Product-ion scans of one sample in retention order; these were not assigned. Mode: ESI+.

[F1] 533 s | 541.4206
#m/z	I(rel)
164.1393	16.0
170.0366	13.2
181.0451	14.9
184.8768	23.4
202.0324	17.0
227.0307	13.2
251.1875	18.4
307.0771	15.1
327.1391	13.9
339.1521	13.9
407.2699	14.6
423.2253	17.2
441.2811	16.5
541.4244	100.0

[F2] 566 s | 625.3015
#m/z	I(rel)
225.0701	14.2
237.1454	14.5
424.2223	20.6
463.2126	18.2
491.2040	14.7
492.2194	21.3
522.2820	16.4
551.2678	60.1
552.2635	21.3
578.2469	35.3
579.2495	29.6
593.2788	36.8
594.2796	14.7
625.3011	100.0

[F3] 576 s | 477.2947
#m/z	I(rel)
74.0705	98.6
80.9338	97.2
124.0364	100.0
125.0570	91.7
140.9845	87.5
151.9993	83.3
185.8839	93.1
203.0425	95.8
242.2749	88.9
246.0690	88.9
254.0427	88.9
271.0523	84.7
309.1028	81.9
337.0907	84.7

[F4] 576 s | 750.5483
#m/z	I(rel)
109.1001	6.3
151.0033	6.3
168.0688	6.8
333.2328	6.9
372.7375	8.1
374.7347	6.5
376.7284	11.7
413.2652	7.0
427.7412	6.9
428.6969	11.5
430.6935	12.1
432.6905	8.7
488.6555	7.6
750.5473	100.0

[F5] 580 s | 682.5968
#m/z	I(rel)
85.0159	26.8
104.9947	10.6
109.0898	7.9
164.0146	8.5
168.0568	8.1
183.0542	8.7
254.8145	8.0
260.8249	8.7
282.1707	8.4
287.2052	9.2
302.0021	8.1
339.2530	8.2
372.7320	8.0
682.5991	100.0

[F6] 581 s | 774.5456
#m/z	I(rel)
163.1349	12.2
166.9376	9.7
177.1027	12.0
208.8796	10.1
233.0246	19.1
254.8175	11.7
289.1693	11.3
294.9445	9.7
428.6920	12.7
430.6807	10.2
463.2502	11.3
490.6537	21.7
610.0533	12.0
774.5497	100.0

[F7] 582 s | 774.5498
#m/z	I(rel)
198.8594	4.1
254.8232	5.7
258.8062	4.9
346.2762	4.7
374.7535	4.1
397.7585	4.1
430.6908	4.4
434.6882	4.3
458.7304	4.0
546.5991	4.9
548.6022	4.6
608.5764	4.1
761.9373	4.4
774.5490	100.0

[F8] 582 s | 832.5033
#m/z	I(rel)
180.1022	14.1
230.9294	12.9
256.8154	12.5
312.2866	12.1
316.7743	13.3
342.7754	18.0
382.1514	14.3
455.8525	16.8
462.3993	14.1
462.7518	16.4
543.4740	15.1
774.5492	100.0
775.5502	48.5
776.5334	25.0

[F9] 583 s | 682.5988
#m/z	I(rel)
85.0139	38.8
137.1155	14.1
166.1220	14.4
182.1250	14.8
200.8449	14.1
232.0730	14.4
321.1912	14.1
340.2530	15.7
398.3141	23.5
423.2138	19.7
455.2477	25.6
550.6159	15.2
680.5783	15.2
682.6005	100.0

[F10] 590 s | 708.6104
#m/z	I(rel)
85.0138	20.1
112.0352	21.6
172.0698	18.2
192.0293	20.7
251.1307	21.0
276.7999	23.8
309.1358	18.8
313.2704	27.1
367.2824	18.8
373.2614	20.1
424.2278	19.4
450.9040	21.3
481.5771	18.8
708.6093	100.0

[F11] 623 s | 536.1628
#m/z	I(rel)
103.9952	16.5
149.0364	21.8
188.0168	12.6
239.0948	17.1
271.1200	12.7
282.2736	22.3
283.2804	15.3
299.0567	100.0
299.3000	17.9
300.0548	34.4
301.0516	38.1
359.0201	13.4
415.0373	14.2
534.3255	13.2

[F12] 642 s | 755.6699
#m/z	I(rel)
196.8547	21.6
254.8168	35.3
370.7363	20.2
374.7336	18.3
430.6974	44.0
432.6933	48.3
434.6900	65.1
486.6574	39.9
488.6529	100.0
490.6512	45.0
544.6158	19.2
546.6127	15.1
570.3853	15.5
638.4808	20.2

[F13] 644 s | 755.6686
#m/z	I(rel)
254.8198	24.6
258.8152	27.7
428.7071	19.6
430.6990	29.0
432.6930	95.4
434.6913	49.4
436.6864	31.2
485.6920	19.0
486.6592	19.2
487.6979	22.7
488.6565	100.0
490.6513	37.7
544.6141	30.2
546.6154	20.0

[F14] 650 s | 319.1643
#m/z	I(rel)
80.9342	14.7
82.9282	11.7
110.0706	12.8
163.0824	16.5
212.0975	21.3
213.1076	30.6
214.1151	15.4
215.0977	15.0
236.0977	14.5
237.1119	15.0
264.1046	13.0
273.1392	12.8
278.1658	13.5
319.1619	100.0

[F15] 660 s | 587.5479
#m/z	I(rel)
101.9593	12.5
150.0622	17.4
188.0371	12.8
206.8880	13.0
233.0241	14.4
239.9277	13.9
244.2269	13.0
256.8195	15.1
275.1627	13.7
349.2359	12.5
424.3601	13.9
457.7653	15.1
467.2388	12.8
587.5502	100.0

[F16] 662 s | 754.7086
#m/z	I(rel)
254.8219	33.4
310.3088	24.9
370.7432	22.2
372.7377	38.4
376.7255	37.5
428.6961	26.3
429.7305	24.1
430.6954	85.7
432.6924	100.0
434.6883	52.3
486.6577	56.4
487.6917	21.4
488.6567	70.7
490.6559	72.9

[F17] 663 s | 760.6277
#m/z	I(rel)
101.0619	20.3
254.8176	23.7
372.7394	34.6
374.7319	25.4
430.6933	58.8
443.7076	22.0
486.6564	24.9
488.6617	54.0
490.6509	28.6
544.6127	23.7
546.6152	74.3
548.6099	100.0
550.6096	38.0
604.5608	26.6

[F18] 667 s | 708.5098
#m/z	I(rel)
256.8106	13.7
439.1948	25.0
440.2162	13.0
495.0265	12.6
495.2606	57.8
496.2714	30.6
551.3293	66.2
552.3284	30.6
553.3349	17.9
607.3884	100.0
608.3940	58.0
609.4070	20.0
663.4514	76.5
664.4474	49.0

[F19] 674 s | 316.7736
#m/z	I(rel)
80.9358	61.9
82.9296	53.6
109.0338	72.2
149.0456	100.0
175.0872	52.6
177.0683	67.0
187.0974	67.0
189.1177	74.2
198.9895	57.7
215.0762	66.0
218.0896	58.7
238.1052	58.7
257.1234	61.9
315.1795	87.6

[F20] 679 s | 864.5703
#m/z	I(rel)
129.1022	15.4
172.1066	10.4
198.8579	12.0
205.0959	10.6
258.8103	16.3
355.0623	12.3
429.0945	11.3
455.2460	15.4
594.5887	10.7
597.6920	10.7
629.0433	15.2
806.6113	100.0
807.6215	51.9
808.6155	18.4

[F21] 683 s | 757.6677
#m/z	I(rel)
254.8183	26.6
256.8159	52.8
258.8166	25.1
372.7354	28.4
378.7318	29.0
428.7000	33.1
430.6988	62.1
432.6907	52.2
486.6636	25.4
488.6578	65.7
490.6537	100.0
544.6129	28.7
546.6140	63.9
548.6107	32.5

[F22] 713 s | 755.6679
#m/z	I(rel)
212.8923	16.9
254.8215	54.1
256.8187	34.4
258.8194	22.9
314.7783	21.7
372.7323	26.1
374.7310	21.5
430.6974	28.4
432.6958	40.6
434.6847	42.5
485.6918	36.3
486.6579	45.0
488.6525	100.0
490.6537	90.5

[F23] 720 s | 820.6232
#m/z	I(rel)
85.0538	13.8
123.0878	19.0
161.1015	13.6
168.0354	11.8
190.0064	11.6
198.8526	12.4
206.1296	15.8
312.7733	12.6
314.7063	12.0
390.3498	14.6
463.7146	12.2
513.2845	13.0
608.5490	14.2
820.6209	100.0

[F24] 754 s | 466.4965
#m/z	I(rel)
103.9958	13.2
121.0937	16.1
138.8949	13.2
147.0452	12.8
162.9673	12.5
162.9844	11.1
179.0764	11.3
222.9130	15.3
233.0167	14.6
234.1548	13.4
295.2074	12.8
411.3159	11.9
435.2181	12.5
466.4931	100.0

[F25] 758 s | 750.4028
#m/z	I(rel)
258.8155	19.5
314.7816	19.3
374.7279	15.4
425.7390	25.9
427.7341	23.7
428.6945	16.4
430.6945	63.5
432.6958	27.4
482.7294	19.1
538.7014	19.3
709.3828	100.0
710.3873	30.1
711.3840	42.7
712.3789	24.9

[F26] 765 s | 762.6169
#m/z	I(rel)
356.0637	30.7
430.6897	27.6
432.6960	34.9
488.6530	22.6
490.6509	22.9
496.7136	21.2
545.6548	28.8
546.6138	58.7
548.6091	100.0
550.6122	51.7
552.6096	27.8
604.5729	38.5
608.5756	21.7
628.6382	19.1

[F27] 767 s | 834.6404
#m/z	I(rel)
64.0663	13.7
109.0645	14.0
136.9799	13.3
251.0135	15.3
314.7737	23.9
370.7348	17.3
372.7335	17.3
383.1843	13.7
390.8138	15.1
516.8265	13.5
557.2850	13.3
641.0781	14.2
643.9603	14.2
834.6406	100.0

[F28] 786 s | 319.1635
#m/z	I(rel)
117.0608	11.3
197.0717	15.0
211.0868	13.4
212.0987	31.2
213.1067	57.0
214.1006	16.7
235.0912	17.8
236.1026	20.9
237.1076	39.2
237.2648	11.5
238.1028	26.3
278.1333	40.2
294.3677	14.1
319.1630	100.0

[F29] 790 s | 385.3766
#m/z	I(rel)
95.0715	11.6
99.0791	10.9
105.0479	12.9
190.1312	10.9
201.0594	7.7
222.0982	7.6
256.1433	7.6
266.1303	7.1
286.1726	7.1
324.3247	100.0
325.3242	12.9
326.1809	7.7
340.3038	8.2
371.1803	10.1

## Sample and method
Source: Porites
Acquired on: maXis
Study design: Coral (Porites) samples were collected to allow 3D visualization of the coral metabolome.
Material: coral tissue
Data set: 3D Coral Metabolomics
